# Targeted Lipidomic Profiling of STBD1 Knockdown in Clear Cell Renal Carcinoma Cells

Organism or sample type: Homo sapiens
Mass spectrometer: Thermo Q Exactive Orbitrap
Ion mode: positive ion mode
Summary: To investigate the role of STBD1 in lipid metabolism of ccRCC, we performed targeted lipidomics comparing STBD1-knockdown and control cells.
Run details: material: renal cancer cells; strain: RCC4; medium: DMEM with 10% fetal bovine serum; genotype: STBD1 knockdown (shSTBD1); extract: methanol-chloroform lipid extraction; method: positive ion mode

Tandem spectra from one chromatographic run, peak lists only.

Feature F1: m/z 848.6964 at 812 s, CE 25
184.0739/2
212.1780/1
308.6661/1
730.7632/1
848.6948/100

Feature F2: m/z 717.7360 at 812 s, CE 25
95.9924/6
110.9496/4
125.1075/100
287.9515/6
352.8051/5
353.7303/5
441.1124/6
508.0914/5
512.9973/5
522.5977/8
593.6345/98
593.7240/11
674.6873/7
717.7416/11

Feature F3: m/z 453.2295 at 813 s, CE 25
102.1282/100
167.8695/2
370.2650/2

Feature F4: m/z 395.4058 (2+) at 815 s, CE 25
85.6374/3
96.6293/3
97.4788/6
97.4857/7
103.8417/3
157.8092/3
337.8499/13
386.8919/96
387.3936/32
395.4057/100
522.5959/4
715.7153/3
732.7454/6

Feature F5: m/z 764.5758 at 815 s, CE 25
102.1282/100
107.9283/1
136.9357/2
145.8286/2
610.4421/2

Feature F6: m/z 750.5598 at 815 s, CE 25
88.1127/100
181.2061/5
186.1829/4
306.8885/4
512.3132/5

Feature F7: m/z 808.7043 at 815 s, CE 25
119.9807/3
120.9655/4
149.1320/3
159.8874/3
164.0081/4
184.0736/6
200.9311/3
250.2510/3
252.2697/8
260.9377/3
264.2687/100
278.2848/29
282.2802/8
282.9072/3
314.0369/3
382.4027/4
628.6382/8
630.6526/5
646.6493/4
667.4556/3
765.5694/6
808.6968/11

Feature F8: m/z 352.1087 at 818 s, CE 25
102.1283/100
149.9492/4
174.0895/4
234.1965/4

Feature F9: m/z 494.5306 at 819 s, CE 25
84.6281/2
93.9190/2
95.7309/3
97.4800/12
140.6133/3
244.1233/3
494.5297/100

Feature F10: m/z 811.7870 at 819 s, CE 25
81.8032/2
90.1982/5
97.4857/3
101.8198/3
258.7403/3
428.2817/2
811.7842/100

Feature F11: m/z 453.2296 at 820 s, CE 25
76.0719/2
85.0356/2
102.1282/100
176.9164/2
195.8712/3
338.2887/2
427.1498/2

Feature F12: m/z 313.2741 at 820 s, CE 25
81.0705/37
97.1016/33
109.1012/33
111.1507/30
135.1172/48
271.2278/34
313.2725/100

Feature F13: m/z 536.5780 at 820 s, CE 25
167.0555/2
221.8434/2
299.0633/3
330.0198/2
402.8716/2
536.5765/100

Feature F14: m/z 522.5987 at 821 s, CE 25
99.0022/3
155.0529/3
201.1319/4
522.5967/100

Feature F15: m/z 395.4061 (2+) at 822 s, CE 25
97.4799/7
116.9268/3
123.0920/3
131.1205/2
154.2823/3
198.8176/2
214.4668/2
337.8501/4
338.3530/5
386.8921/90
387.3950/21
395.4055/100
413.6790/2
415.9618/2
522.5995/5
732.7478/6

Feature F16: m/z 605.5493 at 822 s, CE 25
97.4831/5
141.9274/1
157.1301/1
605.5485/100

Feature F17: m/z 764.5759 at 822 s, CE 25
102.1283/100
158.0364/1
200.9502/2
276.9122/2
708.6486/2
727.8557/2

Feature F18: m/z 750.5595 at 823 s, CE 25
88.1128/100
236.8822/3
403.1368/3
708.1785/4

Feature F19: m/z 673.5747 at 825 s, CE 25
341.3025/1
367.3226/2
673.5737/100

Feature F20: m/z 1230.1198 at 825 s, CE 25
96.9558/3
382.4214/3
605.5496/37
630.6252/4
647.4485/4
647.5590/100
693.3175/4
745.2423/4

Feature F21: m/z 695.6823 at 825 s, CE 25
136.9503/2
157.1210/2
201.1488/2
495.2106/3
538.5284/3
675.4088/3
695.6819/100

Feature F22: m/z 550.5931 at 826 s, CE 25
85.1019/20
140.8168/7
196.8536/7
228.2314/9
231.1011/8
254.2087/6
256.2636/100
284.2952/17
482.5620/8

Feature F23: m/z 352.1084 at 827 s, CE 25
102.1282/100
108.9571/3
213.8731/2
338.0604/3

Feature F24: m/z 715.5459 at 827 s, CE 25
100.8186/7
143.5523/7
257.4582/6
291.1835/6
647.5600/100
712.1172/7

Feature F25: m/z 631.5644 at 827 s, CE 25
114.0918/3
126.9700/3
196.7670/3
631.5637/100

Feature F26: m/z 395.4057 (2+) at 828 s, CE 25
79.8351/3
82.0396/2
82.5460/3
83.1805/2
97.4835/3
140.6263/2
257.8574/3
296.1564/2
337.8501/8
386.8924/97
386.9418/6
387.3925/29
395.4057/100
732.7348/5

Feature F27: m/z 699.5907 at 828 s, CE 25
110.8889/3
299.0037/4
537.2005/4
547.7228/3
699.5889/100

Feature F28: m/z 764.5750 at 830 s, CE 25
102.1282/100
138.1775/2
161.9824/2
203.9805/2
245.9879/2
589.6215/3
700.2291/2

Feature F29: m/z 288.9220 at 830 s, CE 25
90.9773/100
93.2835/2
97.4830/11
127.4859/2
174.9378/3
220.9347/38
221.4396/3

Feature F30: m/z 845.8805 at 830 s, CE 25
93.9870/5
184.0735/13
206.9176/2
234.7630/2
306.2793/16
306.3067/1
316.1712/2
324.2909/7
346.2958/1
453.9063/2
474.9136/2
522.5989/15
555.2189/2
559.8105/2
581.2234/2
661.7993/2
754.9580/2
845.8795/100

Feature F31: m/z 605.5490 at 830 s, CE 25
127.0664/5
283.1450/4
560.2027/4
568.7740/5
605.5488/100

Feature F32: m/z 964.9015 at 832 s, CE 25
140.1436/47
265.7378/1
313.1120/1
353.2259/1
825.6068/2
825.7634/39
851.7842/3
964.9008/100

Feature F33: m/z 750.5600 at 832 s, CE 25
88.1127/100
145.9916/5
167.9564/4
307.2720/5
389.4152/5
430.9762/4
464.6860/4
499.5760/4
499.9393/5

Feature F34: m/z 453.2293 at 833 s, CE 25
89.0603/2
102.1283/100
115.9813/2
165.8763/2
260.1386/3
450.9177/3

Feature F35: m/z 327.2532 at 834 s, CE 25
80.9488/27
81.0707/31
89.0602/50
95.0863/35
109.1015/62
123.1169/28
127.1119/69
154.8158/27
183.1913/24
287.0185/26
327.2520/100

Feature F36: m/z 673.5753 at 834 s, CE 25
329.3840/15
436.8842/18
608.0823/15
610.8287/17
660.2173/18
673.5709/100

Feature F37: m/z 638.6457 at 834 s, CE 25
205.0795/4
252.2680/9
266.2845/16
270.2791/11
284.2955/33
302.3054/5
354.3730/17
439.3430/4
503.1876/4
509.8338/5
566.4398/4
579.9916/8
580.1177/7
580.2272/6
580.3025/6
584.3702/4
602.6181/5
620.5349/6
620.6343/100
638.6425/8

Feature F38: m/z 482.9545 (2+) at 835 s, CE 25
91.7510/7
91.8623/2
97.4787/2
97.4856/2
140.1436/62
141.1459/3
283.1754/1
405.2956/1
413.3874/5
413.8863/2
426.3921/5
426.8953/2
482.9539/37
783.7240/3
825.7644/100
826.7682/27
826.9249/1

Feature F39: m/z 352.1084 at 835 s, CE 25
83.9466/2
102.1283/100
124.9611/2

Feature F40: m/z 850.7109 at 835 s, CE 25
106.1343/2
108.1305/2
184.0735/11
259.0977/2
473.6983/2
718.3784/2
850.7108/100

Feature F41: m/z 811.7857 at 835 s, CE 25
116.0721/3
125.0835/3
184.0737/2
338.9391/3
592.3131/3
746.9366/3
752.5079/3
811.7858/100

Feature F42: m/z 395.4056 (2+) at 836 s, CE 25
76.9137/2
78.6916/3
97.4819/9
100.0706/3
198.5812/3
296.3387/3
337.8504/12
338.3520/5
358.3592/4
386.8921/98
387.3925/27
395.4057/100
457.6254/3
522.6020/3
537.5328/3

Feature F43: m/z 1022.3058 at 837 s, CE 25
146.9830/100
164.1282/79
209.8389/85
219.0570/94
544.7559/83

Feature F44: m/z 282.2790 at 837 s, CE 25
94.1164/17
121.0630/16
208.7812/16
238.8091/14
282.2786/100

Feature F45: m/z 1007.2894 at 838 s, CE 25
97.9689/70
166.0937/87
170.0101/84
175.8870/84
327.7112/94
671.6605/100
804.3718/94

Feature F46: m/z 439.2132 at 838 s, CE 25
79.9472/6
88.1126/37
97.4822/31
102.1282/100
106.6460/7
120.8128/6
122.3574/6
198.4135/6
379.5446/6

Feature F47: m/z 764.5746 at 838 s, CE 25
88.1129/2
102.1283/100
131.0103/2
225.8736/2
403.2014/2

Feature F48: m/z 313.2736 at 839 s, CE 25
95.0862/69
124.8291/34
271.2273/42
313.2731/100

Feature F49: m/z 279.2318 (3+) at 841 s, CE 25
80.9486/100
81.0705/24
90.9770/10
94.5614/9
95.0859/17
97.4831/15
107.0859/12
114.8102/9
121.1013/20
123.1166/9
141.1275/14
149.0234/21
149.1328/8
176.6594/9
243.2095/9
261.2210/12
279.2321/90
460.4300/9
580.3054/33

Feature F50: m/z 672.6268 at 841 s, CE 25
168.1530/1
672.6270/100

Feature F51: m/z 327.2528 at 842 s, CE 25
83.0864/31
89.0602/57
95.0864/44
97.1019/27
109.1018/52
127.1115/40
133.0865/42
217.1955/34
241.8582/27
271.2279/31
327.2525/100

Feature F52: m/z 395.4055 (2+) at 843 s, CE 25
82.3810/2
93.8311/2
97.4786/5
97.4854/7
112.3222/2
117.9525/2
337.8493/8
355.4877/3
366.6694/3
386.8918/94
387.3946/20
395.4053/100
522.5951/4
732.7445/4
753.7963/3
768.8786/3

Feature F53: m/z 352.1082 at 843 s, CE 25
83.9472/6
95.6201/6
97.2154/5
97.4827/26
102.1282/100
117.3880/6
194.5981/7
350.5574/6

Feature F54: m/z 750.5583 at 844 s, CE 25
88.1128/100
147.8082/3
199.0497/3
213.0742/3
352.8920/3
515.4366/3
528.3322/4

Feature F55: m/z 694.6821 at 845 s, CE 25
80.0163/2
202.0567/3
245.9665/2
252.2685/8
264.2686/100
282.2791/13
406.2472/3
587.4633/3
614.6194/7
632.6351/27
653.6136/3

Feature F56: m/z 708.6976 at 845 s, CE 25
79.9674/46
127.1112/37
230.1816/51
367.1231/46
487.3104/42
495.2652/84
551.3293/100
607.3891/46
654.0731/53

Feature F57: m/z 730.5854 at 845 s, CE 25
80.9486/53
119.1599/4
569.3398/4
672.6261/100

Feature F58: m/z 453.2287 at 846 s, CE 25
98.0130/2
102.1283/100
114.9713/3
120.8882/3
123.9832/3
147.0052/3
255.2323/3
399.7772/3

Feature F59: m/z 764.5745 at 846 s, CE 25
102.1283/100
137.1299/2
342.1289/2
396.0521/2
631.8649/2

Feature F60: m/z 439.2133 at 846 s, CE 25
88.1127/53
97.4812/10
102.1283/100
118.3890/6
232.6651/5
353.5276/6

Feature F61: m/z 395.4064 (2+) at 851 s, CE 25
97.4808/6
97.4862/3
138.4144/3
181.2114/3
230.5670/3
239.4154/3
316.0652/3
337.8511/6
386.8922/85
387.3940/23
395.4058/100
522.5984/6
565.6479/3
591.4966/3
612.7903/3
692.4016/3
732.7490/6

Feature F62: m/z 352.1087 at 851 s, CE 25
102.1283/100
232.0071/2
244.1944/2

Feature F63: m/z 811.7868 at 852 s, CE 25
134.0597/2
481.2505/2
734.5013/2
747.3929/2
809.2211/2
811.7850/100
